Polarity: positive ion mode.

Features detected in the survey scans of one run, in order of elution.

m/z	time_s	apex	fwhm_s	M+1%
449.399	865	6.1e1	10	-
619.608	865	4.8e1	8	-
391.297	865	4.4e1	12	-
545.494	865	4.3e1	7	-
614.492	865	1.2e2	6	-
496.459	865	1.2e2	6	-
498.411	865	8.1e1	5	-
396.356	865	7.7e1	6	-
486.409	865	6.5e1	12	-
527.436	865	6.1e1	10	-
535.512	865	4.3e1	16	-
554.455	865	3.7e1	5	-
633.604	865	3.6e1	10	-
538.533	866	1.2e2	17	-
502.439	866	1.0e2	9	-
602.568	866	7.1e1	18	-
394.349	866	6.7e1	10	-
505.460	866	6.3e1	4	-
409.362	866	5.0e1	9	-
435.374	866	4.0e1	8	-
488.424	866	1.1e2	22	-
441.432	866	7.1e1	9	-
526.541	866	6.0e1	9	-
447.372	866	4.9e1	8	-
458.387	866	4.5e1	3	-
609.613	866	4.1e1	13	-
586.529	867	7.0e1	6	-
409.367	867	4.7e1	5	-
397.354	867	4.5e1	13	-
439.413	867	9.6e1	8	-
491.443	867	8.3e1	17	-
554.566	867	8.1e1	19	40
549.521	867	5.5e1	10	-
484.497	867	4.3e1	4	-
658.634	867	3.9e1	5	-
412.395	868	8.5e1	9	-
414.413	868	6.7e1	30	-
563.536	868	5.7e1	22	-
499.413	868	4.1e1	3	-
635.623	868	4.0e1	4	-
444.358	868	4.0e1	7	-
456.456	868	8.5e1	15	-
622.621	868	6.9e1	6	-
421.360	868	6.2e1	10	-
437.390	868	5.7e1	8	-
660.642	868	4.5e1	8	-
644.615	868	4.4e1	4	-
454.438	869	2.0e2	11	-
528.441	869	1.1e2	4	-
588.552	869	9.4e1	16	-
632.612	869	7.6e1	29	-
540.552	869	7.3e1	5	-
443.343	869	5.5e1	6	-
591.567	869	5.2e1	10	-
621.612	869	4.5e1	5	-
566.566	869	1.1e2	17	-
498.399	869	7.1e1	6	-
551.539	869	6.8e1	6	-
427.406	869	6.5e1	4	-
453.428	870	1.2e2	19	-
606.590	870	1.0e2	10	-
542.458	870	8.9e1	5	-
512.516	870	7.2e1	13	-
396.351	870	6.7e1	5	-
469.463	870	6.6e1	6	-
525.523	870	6.0e1	5	-
503.447	870	6.0e1	4	-
411.372	870	5.6e1	8	-
400.397	870	5.5e1	11	-
183.974	870	3.6e1	4	-
441.428	870	9.1e1	23	-
367.193	870	5.4e1	10	-
145.962	870	4.8e1	8	-
624.643	870	4.1e1	10	-
482.468	871	1.5e2	6	-
408.368	871	9.0e1	68	-
622.631	871	7.5e1	5	-
141.990	871	7.1e1	13	-
563.531	871	7.1e1	6	-
498.494	871	6.2e1	5	-
581.582	871	6.0e1	6	-
443.444	871	3.7e1	10	-
566.558	871	1.2e2	4	43
560.522	871	1.0e2	7	-
582.587	871	7.8e1	4	-
500.423	871	7.8e1	15	-
523.505	871	6.7e1	12	-
497.486	871	5.1e1	7	-
419.338	871	4.6e1	10	-
439.407	872	9.5e1	4	-
658.510	872	8.9e1	14	44
463.414	872	8.6e1	27	-
586.536	872	7.5e1	6	-
445.337	872	5.4e1	5	-
589.557	872	4.0e1	14	-
460.392	872	7.9e1	5	-
509.484	872	6.4e1	5	-
591.564	872	5.6e1	4	-
158.969	872	5.0e1	10	-
432.364	872	4.6e1	27	-
